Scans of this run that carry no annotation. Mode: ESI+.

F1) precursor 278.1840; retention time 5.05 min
233.1332 [100]  191.0851 [74]  91.0553 [47]  205.0989 [39]  117.0712 [34]  234.1352 [26]  203.0860 [23]  218.1098 [23]  192.0716 [21]  237.0662 [20]  81.0716 [16]  118.0775 [15]  215.1444 [15]  156.0777 [14]  208.9080 [13]  231.1177 [13]  229.9862 [13]  129.0181 [12]  248.2867 [12]  107.0805 [12]  245.1019 [12]  196.8487 [12]

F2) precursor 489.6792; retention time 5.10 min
489.6794 [100]  342.1180 [59]  268.0971 [55]  333.1139 [25]  328.1024 [22]  316.0858 [19]  298.0761 [14]  334.0978 [12]  212.1077 [9]  269.1005 [9]  314.0867 [8]  184.1131 [8]  280.0656 [7]  319.0981 [7]  343.1217 [6]  388.1075 [6]  370.0954 [3]  317.0900 [3]  335.1014 [3]

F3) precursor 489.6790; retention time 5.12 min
489.6787 [100]  342.1178 [65]  268.0973 [55]  333.1134 [27]  328.1019 [23]  316.0858 [20]  298.0757 [16]  334.0972 [14]  269.1005 [12]  184.1128 [11]  212.1071 [11]  280.0645 [10]  314.0872 [8]  319.0976 [8]  388.1065 [7]  343.1209 [6]  305.0824 [3]  317.0894 [3]  329.1047 [3]  370.0968 [3]

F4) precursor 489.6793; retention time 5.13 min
489.6795 [100]  342.1186 [64]  268.0971 [59]  333.1140 [31]  328.1021 [25]  316.0861 [21]  298.0751 [15]  334.0973 [14]  269.1004 [12]  212.1081 [10]  319.0974 [10]  184.1127 [9]  314.0870 [9]  280.0646 [9]  343.1198 [7]  388.1073 [6]  299.0788 [3]  317.0900 [3]  335.1011 [3]  329.1060 [3]  213.1097 [3]  360.0762 [3]

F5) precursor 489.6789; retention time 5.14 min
489.6788 [100]  342.1181 [39]  268.0972 [32]  333.1139 [17]  328.1032 [14]  316.0866 [10]  334.0971 [8]  298.0749 [8]  269.0995 [6]  212.1078 [6]  314.0872 [5]  319.0974 [5]  184.1125 [5]  343.1221 [4]  280.0650 [4]  388.1080 [3]  370.0978 [2]  317.0895 [2]

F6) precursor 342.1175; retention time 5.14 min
268.0974 [100]  342.1194 [34]  184.1129 [33]  212.1073 [20]  269.1014 [18]  328.1002 [11]  333.1163 [8]  327.0835 [8]  298.0740 [7]  314.0916 [5]  286.1079 [5]  334.0939 [5]  314.0435 [4]  280.0641 [4]  316.0909 [4]  319.0774 [4]

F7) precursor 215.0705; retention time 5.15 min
215.0727 [100]  184.1112 [75]  103.0095 [29]  200.0401 [26]  151.9378 [17]  212.1055 [17]  185.8057 [16]  206.0665 [15]  176.1034 [13]  84.9916 [12]  96.9712 [12]  209.0409 [12]  109.0604 [11]  132.0849 [11]  203.9411 [11]  149.9365 [10]  154.0634 [10]  213.0599 [8]  213.1158 [8]  133.9703 [7]

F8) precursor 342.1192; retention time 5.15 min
268.0943 [100]  333.1143 [31]  342.1215 [27]  298.0772 [22]  184.1113 [22]  316.0902 [16]  325.2577 [13]  269.0961 [11]  98.0505 [10]  340.1205 [9]  77.0038 [9]  127.1106 [8]  325.3377 [8]  303.0050 [7]  340.1513 [7]  274.0690 [7]  327.1035 [7]  95.0177 [7]  334.1009 [7]  333.8120 [7]  335.1031 [7]  312.0989 [6]

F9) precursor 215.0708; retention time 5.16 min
215.0704 [100]  184.1149 [90]  204.0646 [32]  212.1108 [20]  213.1113 [19]  193.0010 [14]  211.0710 [13]  189.9318 [13]  196.1176 [12]  175.1092 [10]  185.1099 [10]  113.9685 [10]  204.9268 [10]  213.0600 [9]  134.0151 [9]  155.1052 [9]  157.0413 [9]  131.9285 [8]  129.1297 [8]  131.9754 [8]  155.9894 [7]

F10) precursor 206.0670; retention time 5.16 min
204.0666 [100]  184.1127 [67]  103.0119 [45]  84.9944 [40]  186.0608 [34]  195.0653 [33]  168.0773 [31]  152.0164 [30]  153.0562 [26]  163.1497 [26]  165.1106 [26]  122.9907 [24]  194.7727 [23]  203.8028 [22]  160.0006 [21]  200.9827 [21]

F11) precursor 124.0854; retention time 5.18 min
124.0859 [100]  84.0554 [12]  106.0685 [11]  107.0588 [8]  83.0597 [8]  84.9594 [6]

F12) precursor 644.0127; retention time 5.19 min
336.1185 [100]  314.1404 [47]  644.0161 [29]  268.0962 [23]  398.1523 [10]  539.7630 [9]  269.1006 [8]  308.0856 [8]  335.2162 [7]  376.7838 [7]  622.9916 [7]  640.9974 [7]  289.1981 [6]  621.0854 [6]  333.1183 [6]  337.1216 [6]  491.0980 [6]  319.0916 [5]  333.2009 [5]  580.8980 [5]  158.0111 [5]  568.0423 [5]

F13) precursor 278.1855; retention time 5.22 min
233.1345 [100]  191.0811 [36]  234.1422 [35]  179.0850 [33]  236.9454 [31]  193.0992 [28]  251.0833 [25]  166.9184 [24]  134.0241 [22]  170.1531 [21]  233.1059 [20]  117.0694 [15]  152.0618 [15]  155.0822 [15]  243.0392 [15]  213.9196 [12]

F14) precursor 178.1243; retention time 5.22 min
178.1218 [100]  119.0552 [29]  95.0865 [6]  120.9131 [6]  142.9691 [5]  146.9615 [5]  172.9488 [5]  159.0116 [5]

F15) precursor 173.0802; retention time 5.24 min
173.0787 [100]  130.0648 [15]  149.9416 [15]  131.9398 [10]  164.0014 [10]  133.9337 [8]  148.9791 [8]  132.9302 [8]  108.9141 [7]  167.9510 [7]  150.9379 [5]

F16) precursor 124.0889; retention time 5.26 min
124.0866 [100]  115.9443 [9]  83.9235 [4]

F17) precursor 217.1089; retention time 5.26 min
184.1098 [100]  162.0927 [92]  84.9937 [60]  215.0728 [59]  204.9618 [53]  147.1129 [51]  200.1073 [45]  212.1022 [42]  156.0059 [40]  177.0735 [40]  195.9917 [40]  195.0149 [38]

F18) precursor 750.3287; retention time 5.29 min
336.1200 [100]  437.1959 [24]  337.1227 [23]  438.1935 [21]  312.0625 [6]  338.1360 [5]  199.0431 [4]  361.2386 [4]

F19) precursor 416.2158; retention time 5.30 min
119.0860 [100]  135.0813 [29]  120.0902 [26]  133.0674 [10]  357.1641 [6]  113.0507 [5]  89.0603 [5]  91.0527 [5]  369.0739 [4]  136.0837 [4]  232.1878 [4]

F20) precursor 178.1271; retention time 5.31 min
178.1233 [100]  119.0498 [13]  161.0701 [10]  91.0592 [8]  97.9846 [8]  121.0393 [8]  153.0426 [7]  137.9237 [7]  116.0048 [6]  102.9973 [6]  120.0553 [6]  154.9449 [5]  161.1019 [5]

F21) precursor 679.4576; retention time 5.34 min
336.1257 [100]  297.1410 [40]  515.1086 [40]  179.0151 [36]  527.2019 [36]  607.3374 [35]  277.1078 [30]  439.1471 [27]  661.3169 [27]  407.3095 [26]  467.0484 [26]  424.0051 [25]  374.0787 [24]  454.9973 [24]  247.0353 [23]  374.7942 [23]  381.2062 [20]  417.0357 [20]  426.9675 [20]  434.9572 [20]  677.3022 [19]  175.0911 [18]

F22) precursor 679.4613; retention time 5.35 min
679.4647 [100]  597.8319 [10]  228.1339 [9]  337.8601 [9]  365.1440 [9]  677.2173 [9]  577.2066 [9]  635.0054 [9]  336.1176 [8]  398.6973 [8]  172.9608 [8]  570.5045 [8]  350.1344 [7]  384.2328 [7]  267.9600 [7]  572.8566 [7]  610.1075 [7]  350.0352 [7]  477.9811 [7]  573.9825 [7]  615.0267 [7]  573.9326 [6]

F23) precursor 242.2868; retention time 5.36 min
242.2844 [100]  152.9535 [12]  200.1169 [11]  220.9848 [10]  184.1355 [9]  178.0373 [8]  115.9803 [8]  203.0339 [8]  85.0989 [7]  196.9331 [7]  166.9439 [7]  81.0329 [7]  240.0556 [7]  202.0329 [6]  167.9724 [6]  196.9603 [5]  185.0764 [5]

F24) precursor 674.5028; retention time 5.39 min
674.4955 [100]  336.1262 [15]  672.3187 [13]  671.2703 [13]  117.0932 [12]  131.0696 [12]  154.9402 [12]  189.1159 [11]  175.1335 [11]  304.9973 [11]  385.1328 [10]  506.0947 [10]  636.9951 [10]  291.2186 [9]  389.2536 [9]  653.0183 [9]  233.1740 [9]  398.2160 [9]  563.4042 [9]  617.8624 [9]  631.0068 [9]  235.1671 [8]

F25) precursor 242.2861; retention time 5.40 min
242.2868 [100]  128.1570 [13]  99.1153 [9]  216.1188 [8]  192.0423 [8]  200.0923 [7]  176.0340 [6]  183.1759 [6]  223.1418 [6]  223.1646 [6]

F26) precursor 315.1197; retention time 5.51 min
268.0985 [100]  184.1141 [24]  149.0610 [17]  212.1094 [14]  269.1008 [12]  273.1475 [7]  95.0147 [7]  121.1010 [6]  149.0379 [6]  179.0272 [6]  182.0958 [5]  190.9123 [5]  238.1510 [5]  82.9453 [5]  286.1122 [5]

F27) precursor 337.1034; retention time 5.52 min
337.1074 [100]  321.2298 [4]  335.2262 [3]  291.0302 [3]  211.0956 [3]  335.1848 [3]  151.0991 [3]  233.9485 [3]  205.1533 [2]  217.1085 [2]  294.0914 [2]  308.0876 [2]  249.1417 [2]  319.2773 [2]  235.1310 [2]  309.0918 [2]

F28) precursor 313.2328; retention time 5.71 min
268.0962 [100]  313.2353 [55]  286.1190 [11]  156.0810 [11]  155.0831 [8]  272.1468 [8]  311.1740 [7]  156.9761 [7]  273.1400 [7]  295.2289 [7]  311.0869 [7]  211.1001 [7]  311.2281 [6]  157.0701 [6]  246.1424 [6]  207.1759 [5]  259.1186 [5]  184.1109 [5]  279.2345 [5]  297.1286 [5]  170.1564 [5]  311.1460 [5]

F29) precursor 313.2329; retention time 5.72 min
268.0971 [100]  313.2353 [56]  269.1040 [12]  184.1152 [10]  237.0074 [10]  297.2432 [10]  167.0410 [9]  279.2166 [8]  139.1070 [8]  296.2323 [7]  261.1037 [7]  271.9323 [7]  218.0207 [6]  296.1949 [6]  183.1336 [6]  273.0265 [6]  159.0095 [5]  261.9806 [5]  311.2028 [5]

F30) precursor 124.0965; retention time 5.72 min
107.0638 [100]  83.0616 [70]  90.9453 [58]

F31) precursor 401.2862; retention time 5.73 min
401.2906 [100]  151.9814 [16]  357.0056 [15]  247.9809 [13]  346.9971 [13]  203.0469 [12]  125.1321 [11]  376.9881 [11]  133.0807 [11]  325.9850 [11]  200.1029 [11]  369.0053 [11]  377.9979 [10]  378.2091 [10]  141.0855 [9]  270.1245 [9]  277.3362 [9]  248.9185 [9]  379.0012 [9]  382.0065 [9]  219.0425 [9]  115.9592 [8]

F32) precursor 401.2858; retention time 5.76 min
401.2885 [100]  399.2787 [18]  376.9988 [14]  241.1685 [12]  133.9713 [12]  368.2492 [12]  399.3155 [10]  140.0336 [9]  329.2005 [9]  343.1259 [9]  211.9788 [9]  90.9487 [8]  254.9275 [8]  346.9871 [8]  366.0000 [8]  143.0162 [7]  299.1682 [7]  221.1921 [7]  135.9671 [7]  335.9666 [7]  341.2585 [7]  348.9901 [7]

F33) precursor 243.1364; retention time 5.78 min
243.1357 [100]  200.1595 [8]  161.0337 [7]  85.1041 [7]  145.0900 [6]  191.9790 [5]  86.8947 [5]  202.0176 [4]  195.0335 [4]  131.9745 [4]  215.1168 [4]  227.1939 [4]

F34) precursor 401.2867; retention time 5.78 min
401.2864 [100]  399.2687 [14]  368.0052 [12]  133.9680 [9]  377.9990 [9]  356.9945 [8]  133.9481 [7]  358.0085 [7]  211.0448 [6]  311.1901 [6]  321.2070 [6]  393.9594 [6]  115.9590 [6]  116.9597 [6]  141.0506 [5]  243.9469 [5]  361.0439 [5]  399.2199 [4]  300.1756 [4]

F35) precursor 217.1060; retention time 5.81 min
217.1042 [100]  159.0126 [16]  152.9304 [8]  171.0524 [8]  82.9473 [8]  123.0849 [8]  151.9823 [8]  206.0670 [7]  134.8404 [7]  177.0179 [6]  136.0879 [5]  188.9928 [5]  195.0260 [5]  200.0924 [4]

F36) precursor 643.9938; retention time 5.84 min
336.1282 [100]  629.0093 [98]  522.9072 [95]  579.1101 [88]  229.2136 [74]  330.0978 [72]  520.9312 [70]  558.0296 [67]  153.0505 [63]  341.2147 [63]  283.1363 [60]  480.3719 [58]  546.9403 [56]  641.2242 [56]  371.1624 [53]  422.2652 [53]  408.8136 [51]  303.0593 [49]  521.7742 [49]  641.0344 [49]  312.8568 [47]  389.7625 [44]

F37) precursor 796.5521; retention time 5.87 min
796.5450 [100]  340.9500 [8]  136.0057 [7]  142.9533 [7]  383.2696 [7]  204.9769 [6]  385.1776 [6]  195.0310 [6]  449.9073 [6]  505.9843 [6]  749.0277 [6]  770.9860 [6]  782.2850 [6]  602.0070 [5]  159.1040 [5]  792.5941 [5]  178.1230 [5]  189.8636 [5]  221.0143 [5]  474.1769 [5]  771.9231 [5]  794.3624 [5]

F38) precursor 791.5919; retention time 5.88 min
175.1352 [100]  791.5994 [73]  233.1678 [57]  99.0799 [44]  349.2736 [43]  417.2763 [41]  788.9385 [41]  168.0274 [38]  117.0938 [37]  154.0770 [37]  558.5148 [37]  133.0883 [35]  332.2128 [35]  291.2025 [33]  687.9796 [33]  589.0770 [31]  161.1335 [30]  376.9676 [30]  520.8647 [28]  196.8772 [27]  375.2612 [27]  215.0381 [25]

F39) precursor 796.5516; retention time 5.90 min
796.5532 [100]  145.1064 [4]  698.3178 [4]  744.4128 [4]  401.1292 [4]  168.0441 [4]  455.0475 [4]  792.6246 [4]  215.1209 [3]  553.1117 [3]  567.8611 [3]  653.0300 [3]  793.7117 [3]  775.0229 [3]  666.2547 [3]  692.5081 [3]  712.9250 [3]  431.0959 [3]  475.1905 [3]  597.1544 [3]  792.9926 [3]  417.2712 [3]

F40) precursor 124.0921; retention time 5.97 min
84.0429 [100]  99.9453 [100]  95.0856 [96]  107.0626 [96]  84.0536 [85]

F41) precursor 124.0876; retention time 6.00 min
124.0872 [100]  113.9653 [10]  92.9233 [6]

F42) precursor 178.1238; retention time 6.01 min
178.1244 [100]  119.0521 [38]  141.9601 [11]  91.0540 [7]  120.0558 [7]  128.9529 [6]

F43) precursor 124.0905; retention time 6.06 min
124.0867 [100]  124.0430 [12]  123.0898 [9]  124.1154 [4]

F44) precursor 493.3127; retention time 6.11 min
493.3113 [100]  120.0921 [7]  207.0041 [6]  376.9566 [6]  310.0858 [6]  340.0954 [6]  389.1505 [6]  243.1188 [6]  243.9881 [6]  177.0785 [6]  437.2005 [6]  320.8463 [5]  219.0463 [5]  300.9576 [5]  286.8668 [4]  173.9721 [4]  423.8957 [4]  201.8696 [4]  141.9412 [4]  204.8797 [4]

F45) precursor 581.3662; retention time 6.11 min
581.3647 [100]  239.1440 [11]  115.9707 [10]  347.9787 [10]  535.2729 [10]  142.0618 [8]  343.1584 [8]  499.7169 [8]  402.8087 [8]  539.4265 [8]  253.9863 [8]  579.0737 [8]  133.1031 [7]  171.0717 [7]  578.3394 [7]  413.1638 [7]  143.9946 [6]  519.3280 [6]  500.0356 [5]  275.1793 [5]  425.2946 [5]  550.3096 [5]

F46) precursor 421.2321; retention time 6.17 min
421.2357 [100]  321.1397 [13]  124.0952 [8]  146.9826 [7]  340.1983 [6]  180.9891 [5]  136.9693 [5]  224.0766 [5]  338.9854 [5]  401.0000 [4]  403.0239 [4]  403.2511 [4]  369.3120 [4]  223.0075 [4]  221.0599 [4]  141.0877 [4]  191.1070 [4]  335.8880 [3]  323.1526 [3]

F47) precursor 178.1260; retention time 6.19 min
178.1230 [100]  119.0502 [30]  91.0545 [14]  160.0213 [8]  126.9593 [7]  136.1036 [6]  95.0817 [5]

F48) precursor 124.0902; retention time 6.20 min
124.0874 [100]  123.0931 [15]  123.8143 [5]

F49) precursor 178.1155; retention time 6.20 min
119.0483 [100]  91.0522 [42]

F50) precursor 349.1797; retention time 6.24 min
349.1758 [100]  347.1453 [16]  331.2714 [10]  293.2168 [9]  199.0365 [8]  286.0440 [8]  305.1118 [7]  285.9466 [6]  229.1382 [6]  226.0954 [6]  334.7444 [5]  287.2018 [5]

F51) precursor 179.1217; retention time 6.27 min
179.1243 [100]  119.0475 [51]  172.9570 [29]  123.0477 [23]  91.0530 [21]  127.9766 [17]  120.0695 [16]  108.0911 [12]

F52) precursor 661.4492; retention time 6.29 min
661.4489 [100]  212.1457 [17]  601.3043 [12]  512.2711 [11]  476.9052 [10]  657.3196 [10]  528.9520 [9]  216.0923 [8]  395.1794 [7]  304.2602 [7]  336.1044 [6]  479.0553 [6]  598.3601 [6]  244.8706 [6]  539.3176 [6]  216.9158 [5]  659.3713 [5]

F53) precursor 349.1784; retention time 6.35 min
349.1788 [100]  199.2161 [12]  259.8445 [9]  227.1943 [7]  311.2666 [7]  312.1154 [7]  331.0168 [7]  347.2492 [6]  135.0742 [6]  275.9978 [5]  347.1718 [5]  266.8451 [5]

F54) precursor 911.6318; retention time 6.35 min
911.6339 [100]  908.6879 [9]  729.4333 [8]  463.2130 [7]  99.0796 [7]  337.1617 [6]  175.1270 [5]  178.8995 [5]  559.2957 [4]  770.3276 [4]  423.0599 [4]  908.5972 [4]  201.0334 [4]  847.9530 [4]  876.0117 [4]  516.1465 [3]  612.3696 [3]  171.0386 [3]  469.1371 [3]

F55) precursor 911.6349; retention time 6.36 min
911.6265 [100]  115.0727 [6]  118.0947 [6]  909.6792 [5]  397.1903 [5]  648.3612 [4]  787.9337 [4]  877.9238 [4]  133.0840 [4]  548.9614 [4]  760.1658 [4]  349.2610 [3]  747.4434 [3]  810.7847 [3]  847.0294 [3]  399.2551 [3]  426.9696 [3]  468.2513 [3]  576.9916 [3]  848.0056 [3]  176.1363 [3]  353.2120 [3]

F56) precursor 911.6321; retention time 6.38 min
911.6249 [100]  908.7012 [12]  198.9616 [5]  782.0696 [5]  203.1948 [5]  200.9673 [4]  707.9879 [4]  198.1239 [4]  369.2239 [4]  696.3577 [4]  117.0917 [4]  384.8513 [4]  551.1844 [4]  760.3542 [4]  612.8036 [3]  644.0002 [3]  380.2371 [3]  692.8884 [3]  907.8311 [3]  328.0786 [3]  329.2684 [3]  421.1660 [3]

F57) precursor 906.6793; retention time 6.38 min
906.6816 [100]  233.1729 [29]  140.0663 [24]  294.9825 [23]  325.1609 [23]  831.2946 [22]  178.9008 [20]  242.9684 [19]  846.9971 [19]  157.0854 [18]  334.9517 [18]  902.5950 [18]  626.1102 [17]  640.2634 [17]  814.4756 [17]  903.2916 [16]

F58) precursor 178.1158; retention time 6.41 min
119.0470 [100]  91.0581 [56]  137.0856 [38]  152.0113 [36]  97.9911 [30]  115.0538 [30]  159.0094 [28]  161.0714 [26]  135.0819 [21]

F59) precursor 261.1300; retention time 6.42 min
261.1284 [100]  206.0921 [13]  161.1286 [9]  244.1049 [8]  228.0500 [6]

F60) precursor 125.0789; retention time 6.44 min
125.0796 [100]  83.0590 [22]  84.0467 [15]  84.9619 [11]

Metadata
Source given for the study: Homo sapiens
MS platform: maXis
Study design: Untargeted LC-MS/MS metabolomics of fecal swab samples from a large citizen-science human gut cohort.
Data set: AmericanGut3K dataset
Keywords: Fecal
MassIVE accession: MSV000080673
